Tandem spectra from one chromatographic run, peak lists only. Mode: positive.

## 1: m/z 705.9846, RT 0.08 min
644.0084 / 100, 705.9872 / 48, 602.0184 / 26, 645.0139 / 12, 582.0192 / 5

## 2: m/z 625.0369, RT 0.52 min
622.0289 / 100, 623.0324 / 18, 540.0059 / 12, 477.9896 / 5, 558.0166 / 5

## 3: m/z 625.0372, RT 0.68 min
622.0284 / 100, 623.0313 / 18, 540.0062 / 12, 477.9890 / 4

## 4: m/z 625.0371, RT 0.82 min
622.0286 / 100, 623.0314 / 18, 540.0056 / 11

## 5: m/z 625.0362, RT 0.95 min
622.0286 / 100, 623.0315 / 18, 540.0062 / 11, 558.0168 / 5, 477.9899 / 4

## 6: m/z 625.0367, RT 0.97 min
622.0287 / 100, 623.0323 / 18, 540.0067 / 12, 477.9894 / 5

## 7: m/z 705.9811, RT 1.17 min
644.0070 / 100, 705.9777 / 53, 602.0285 / 25, 645.0131 / 12, 685.9821 / 8, 646.0102 / 5

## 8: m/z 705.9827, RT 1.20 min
644.0129 / 100, 705.9821 / 21, 645.0206 / 13, 602.0309 / 10, 685.9727 / 9, 622.0311 / 7, 686.9761 / 6, 582.0204 / 5

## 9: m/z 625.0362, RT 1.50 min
622.0289 / 100, 623.0320 / 18, 540.0063 / 11, 477.9891 / 4

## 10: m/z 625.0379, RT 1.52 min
622.0291 / 100, 623.0318 / 18, 540.0062 / 13, 477.9906 / 5, 558.0166 / 4

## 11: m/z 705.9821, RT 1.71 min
644.0115 / 100, 705.9766 / 30, 602.0243 / 28, 645.0034 / 12, 685.9767 / 7

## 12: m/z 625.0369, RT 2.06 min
622.0284 / 100, 623.0316 / 17, 540.0060 / 13, 477.9890 / 5

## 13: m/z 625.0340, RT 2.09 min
622.0289 / 100, 623.0329 / 18, 540.0054 / 12, 477.9891 / 4

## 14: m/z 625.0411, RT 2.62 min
622.0284 / 100, 623.0315 / 19, 540.0067 / 11, 477.9901 / 5, 558.0173 / 4

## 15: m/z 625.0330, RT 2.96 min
622.0287 / 100, 623.0319 / 19, 540.0059 / 11

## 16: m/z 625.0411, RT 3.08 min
622.0291 / 100, 623.0322 / 18, 540.0063 / 11, 477.9903 / 5

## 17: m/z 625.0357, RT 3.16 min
622.0286 / 100, 623.0306 / 18, 540.0063 / 12, 477.9890 / 5

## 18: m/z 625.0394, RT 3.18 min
622.0287 / 100, 623.0327 / 18, 540.0060 / 12, 477.9908 / 5, 558.0166 / 4

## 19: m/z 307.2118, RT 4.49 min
137.0081 / 100, 153.0031 / 95, 171.0134 / 70, 121.0141 / 68, 155.0193 / 25, 156.9962 / 20, 172.0160 / 15, 138.0074 / 12, 223.1154 / 11, 154.0069 / 11, 175.0016 / 10, 205.1090 / 9, 225.0897 / 9, 239.1139 / 9, 243.0992 / 8, 122.0154 / 8, 207.0761 / 7, 221.0973 / 7, 140.9972 / 6, 138.9871 / 5

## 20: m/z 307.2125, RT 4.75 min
171.0138 / 100, 121.0140 / 99, 137.0084 / 97, 153.0034 / 78, 155.0190 / 46, 175.0017 / 24, 156.9944 / 18, 154.0022 / 14, 123.0105 / 14, 205.1057 / 12, 172.0138 / 11, 138.9814 / 11, 223.1185 / 11, 122.0165 / 11, 138.0092 / 10, 122.9867 / 9, 139.0075 / 9, 239.1099 / 9, 221.1008 / 9, 207.0793 / 7, 173.0077 / 7, 243.1016 / 7, 225.0900 / 5, 140.9944 / 5, 105.0374 / 4

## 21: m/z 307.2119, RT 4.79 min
137.0083 / 100, 121.0130 / 95, 171.0134 / 76, 153.0040 / 33, 155.0174 / 32, 122.0146 / 20, 156.9909 / 17, 138.0088 / 17, 123.0114 / 12, 243.1001 / 12, 175.0026 / 10, 172.0141 / 10, 118.9991 / 10, 173.0118 / 10, 138.9811 / 8, 122.9881 / 7, 205.1081 / 7, 207.0795 / 7, 139.0061 / 7, 139.0255 / 7, 140.9976 / 7, 84.9601 / 7, 223.1194 / 6, 154.0025 / 6, 237.0856 / 5, 124.9934 / 5, 123.0806 / 5, 241.1040 / 4, 166.9448 / 4, 225.0885 / 4, 178.9420 / 4, 193.0130 / 4

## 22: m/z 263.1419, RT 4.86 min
124.0025 / 100, 116.0061 / 50, 107.0001 / 46, 133.0076 / 45, 125.0096 / 41, 114.9972 / 37, 116.9691 / 31, 150.9728 / 27, 158.0520 / 26, 132.9644 / 26, 134.9778 / 26, 137.0092 / 25, 114.9517 / 19, 149.0448 / 19, 175.0005 / 18, 156.9913 / 18, 100.9358 / 17, 140.0403 / 17, 168.9850 / 17, 96.9863 / 15, 105.9923 / 13, 118.9452 / 12, 121.0133 / 12, 88.9908 / 11, 97.9925 / 11, 167.0579 / 11, 255.0975 / 10, 120.9895 / 10, 84.9575 / 10, 201.0605 / 9, 186.9941 / 9, 200.0972 / 9, 180.9807 / 8, 176.9797 / 8, 131.0329 / 7, 171.0143 / 7

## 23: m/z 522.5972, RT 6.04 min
522.5986 / 100, 359.2555 / 6

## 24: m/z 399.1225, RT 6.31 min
213.0550 / 100, 399.1219 / 16, 214.0574 / 15, 379.3131 / 14, 157.0654 / 10, 380.3175 / 5

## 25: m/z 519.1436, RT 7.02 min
333.0766 / 100, 213.0540 / 84, 519.1439 / 58, 501.1304 / 29, 334.0811 / 24, 214.0568 / 23, 502.1329 / 11, 168.0584 / 5, 121.0310 / 4

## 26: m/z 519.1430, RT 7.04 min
333.0761 / 100, 213.0548 / 88, 519.1437 / 45, 501.1328 / 24, 334.0779 / 21, 214.0577 / 20, 369.2498 / 8, 502.1289 / 8, 368.7831 / 7, 368.2831 / 5, 335.0901 / 5, 157.0184 / 4, 168.0569 / 4

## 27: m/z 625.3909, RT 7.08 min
622.0284 / 100, 623.0319 / 26, 540.0071 / 11, 477.9913 / 7, 558.0165 / 5, 625.3937 / 4

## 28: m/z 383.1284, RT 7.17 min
121.0285 / 100, 289.0854 / 78, 197.0593 / 72, 213.0545 / 63, 383.1278 / 54, 290.0887 / 18, 214.0567 / 15, 198.0590 / 10, 122.0319 / 8, 157.0642 / 7, 233.1007 / 6, 291.0920 / 5, 141.0673 / 5, 381.3313 / 5, 324.3241 / 4, 168.0582 / 4

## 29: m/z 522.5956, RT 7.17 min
522.5969 / 100, 270.3181 / 4, 79.0012 / 3

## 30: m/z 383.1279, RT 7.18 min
121.0285 / 100, 289.0862 / 82, 383.1296 / 31, 213.0555 / 26, 197.0592 / 15, 290.0907 / 11, 122.0311 / 7, 168.0556 / 5

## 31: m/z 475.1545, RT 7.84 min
213.0540 / 100, 289.0860 / 78, 475.1540 / 43, 290.0904 / 23, 214.0579 / 12, 157.0634 / 6

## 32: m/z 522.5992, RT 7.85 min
522.5961 / 100, 210.9890 / 5, 464.2437 / 5, 270.3177 / 5

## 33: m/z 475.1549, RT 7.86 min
289.0863 / 100, 213.0546 / 98, 475.1529 / 30, 290.0879 / 22, 214.0596 / 11, 157.0660 / 5

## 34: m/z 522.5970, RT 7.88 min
522.5975 / 100, 298.3502 / 6, 331.2963 / 4

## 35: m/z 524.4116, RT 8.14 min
522.5973 / 100, 283.2650 / 7, 298.3506 / 6, 251.1286 / 4

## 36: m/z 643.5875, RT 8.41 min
391.3063 / 100, 121.0139 / 96, 137.0084 / 77, 153.0025 / 76, 171.0132 / 71, 643.5871 / 53, 155.0184 / 29, 392.3094 / 28, 172.0166 / 20, 393.3010 / 16, 138.0089 / 15, 641.3610 / 14, 373.3001 / 12, 625.5764 / 11, 139.0078 / 9, 407.3033 / 9, 374.2881 / 8, 123.0103 / 7, 173.0107 / 7, 394.3173 / 7, 137.0585 / 6, 154.0105 / 6, 391.2470 / 6, 156.0188 / 5, 461.3025 / 5

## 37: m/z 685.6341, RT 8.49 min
353.2835 / 100, 391.3060 / 75, 171.0137 / 67, 643.5868 / 60, 137.0091 / 56, 121.0130 / 51, 153.0038 / 35, 644.5864 / 30, 354.2854 / 25, 392.3071 / 21, 645.5916 / 18, 155.0186 / 15, 373.2944 / 14, 625.5836 / 8, 626.5810 / 8, 172.0145 / 8, 407.3001 / 8, 355.2846 / 7, 393.3051 / 7, 123.0101 / 7, 685.6347 / 7, 331.3032 / 7, 313.2930 / 6, 368.7917 / 6, 374.2920 / 5, 138.0127 / 5, 173.0060 / 5, 524.4077 / 4, 408.3052 / 4

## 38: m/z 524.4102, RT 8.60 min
522.5978 / 100, 331.3072 / 6, 123.0418 / 5

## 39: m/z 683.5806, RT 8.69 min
353.2850 / 100, 391.3058 / 35, 643.5878 / 35, 171.0136 / 28, 354.2867 / 26, 137.0089 / 21, 153.0038 / 19, 644.5932 / 18, 121.0134 / 16, 368.2859 / 13, 392.3079 / 13, 155.0176 / 9, 359.2824 / 7, 373.2959 / 6, 368.7858 / 6, 122.0132 / 5, 138.0076 / 4, 645.5930 / 4

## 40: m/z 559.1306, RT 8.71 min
559.1313 / 100, 357.0661 / 9, 223.0635 / 5, 225.0625 / 5, 301.0613 / 4, 224.0674 / 4, 355.0708 / 4, 225.0441 / 3, 286.0053 / 3, 356.0727 / 3, 358.0671 / 3, 287.0101 / 2, 300.0648 / 2, 299.0585 / 2, 283.0497 / 2, 227.0392 / 2, 123.0425 / 2, 266.9984 / 2, 281.0517 / 2, 285.0066 / 1, 181.0851 / 1, 282.0515 / 1, 284.0443 / 1, 302.0668 / 1, 226.0569 / 1, 288.0114 / 1, 269.0003 / 1, 557.2943 / 1, 208.0303 / 1, 227.0151 / 1, 255.1189 / 1, 207.0311 / 1, 251.0897 / 1, 295.1554 / 1, 557.4142 / 1

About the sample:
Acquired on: maXis
Run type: blank
Method: C18 positive ESI maXis
Study: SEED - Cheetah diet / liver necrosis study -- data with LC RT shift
